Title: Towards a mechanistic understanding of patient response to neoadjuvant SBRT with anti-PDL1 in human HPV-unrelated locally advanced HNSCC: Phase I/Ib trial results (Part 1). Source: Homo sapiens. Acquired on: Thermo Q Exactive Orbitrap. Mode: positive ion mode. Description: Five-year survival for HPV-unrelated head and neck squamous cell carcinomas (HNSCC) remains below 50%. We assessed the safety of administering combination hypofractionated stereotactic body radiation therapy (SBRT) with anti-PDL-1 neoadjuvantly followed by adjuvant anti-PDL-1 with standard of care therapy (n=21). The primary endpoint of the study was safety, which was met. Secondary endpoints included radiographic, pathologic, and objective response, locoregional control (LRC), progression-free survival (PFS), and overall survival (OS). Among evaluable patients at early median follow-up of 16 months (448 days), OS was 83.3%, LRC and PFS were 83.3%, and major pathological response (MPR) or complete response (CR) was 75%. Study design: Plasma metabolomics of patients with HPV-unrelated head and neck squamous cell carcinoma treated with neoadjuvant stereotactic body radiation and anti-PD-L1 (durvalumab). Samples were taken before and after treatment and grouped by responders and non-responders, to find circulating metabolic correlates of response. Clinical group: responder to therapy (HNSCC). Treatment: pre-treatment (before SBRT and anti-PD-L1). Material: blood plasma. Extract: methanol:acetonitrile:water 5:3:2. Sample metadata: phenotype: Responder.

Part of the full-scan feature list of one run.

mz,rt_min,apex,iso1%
226.045,0.66,2.6e6,-
192.159,0.66,2.6e6,-
239.064,0.66,1.9e6,8
241.031,0.66,1.8e6,5
76.040,0.66,1.8e6,-
212.999,0.66,1.6e6,-
159.028,0.66,1.5e6,-
173.078,0.66,1.5e6,-
104.053,0.66,1.4e6,-
119.049,0.66,1.4e6,-
176.066,0.66,1.3e6,-
172.977,0.66,1.3e6,-
270.958,0.66,1.2e6,-
106.050,0.66,1.2e6,-
186.112,0.66,1.1e6,-
84.045,0.66,1.1e6,-
163.054,0.66,1.1e6,-
148.004,0.66,1.1e6,-
82.946,0.66,9.9e5,-
267.058,0.66,9.8e5,-
241.154,0.66,9.3e5,-
145.050,0.66,8.2e5,-
84.082,0.66,7.9e5,-
248.976,0.66,7.3e5,-
85.029,0.66,7.1e5,-
133.061,0.66,6.8e5,-
192.069,0.66,6.7e5,-
158.118,0.66,6.3e5,-
394.073,0.66,6.1e5,-
219.097,0.66,6.0e5,-
88.040,0.66,5.8e5,-
248.149,0.66,5.0e5,-
134.027,0.66,4.9e5,-
286.932,0.66,4.7e5,-
189.123,0.66,4.7e5,-
154.084,0.66,4.7e5,-
263.014,0.66,4.7e5,-
137.988,0.66,4.6e5,-
121.040,0.66,4.5e5,-
214.003,0.66,4.3e5,-
215.016,0.66,4.3e5,-
348.070,0.66,4.3e5,-
178.053,0.66,4.3e5,-
188.128,0.66,4.2e5,-
98.919,0.66,4.0e5,-
194.022,0.66,4.0e5,-
242.019,0.66,4.0e5,-
194.118,0.66,3.9e5,-
142.086,0.66,3.7e5,-
261.046,0.66,3.5e5,-
153.066,0.66,3.5e5,-
189.074,0.66,3.4e5,-
88.113,0.66,3.3e5,-
157.097,0.66,3.3e5,-
272.955,0.66,3.2e5,-
210.050,0.66,3.1e5,-
233.982,0.66,3.1e5,-
124.039,0.66,3.0e5,-
214.051,0.66,3.0e5,-
166.086,0.66,1.1e7,10
135.003,0.66,2.2e6,-
232.154,0.66,1.1e6,11
126.022,0.66,1.1e6,-
217.105,0.66,7.5e5,-
151.039,0.66,5.3e5,-
178.009,0.66,4.6e5,-
209.092,0.66,3.8e5,-
265.023,0.66,3.7e5,-
154.990,0.66,3.3e5,-
227.079,0.66,3.3e5,-
205.097,0.67,1.3e6,16
188.071,0.67,1.1e6,-
167.013,0.67,9.3e5,-
111.040,0.67,4.3e5,-
189.087,0.67,3.6e5,-
124.040,0.67,3.0e5,-
134.045,0.67,7.5e5,-
180.904,0.68,7.5e5,-
177.087,0.68,3.6e5,-
83.061,0.68,1.6e7,-
142.948,0.68,6.0e6,-
164.930,0.68,2.2e6,-
323.011,0.68,1.5e6,6
262.907,0.68,1.2e6,-
158.922,0.68,1.1e6,-
198.097,0.68,5.6e5,-
88.076,0.68,5.5e5,-
278.881,0.68,3.6e5,-
120.966,0.68,3.1e5,-
240.925,0.69,3.8e5,-
218.984,0.69,3.4e5,-
98.985,0.71,2.1e7,-
140.011,0.71,5.4e6,2
79.022,0.71,1.5e6,3
131.011,0.71,8.8e5,-
84.064,0.71,7.9e5,-
205.118,0.71,7.7e5,9
191.103,0.71,4.1e5,-
249.108,0.71,1.9e6,10
235.092,0.71,1.7e6,9
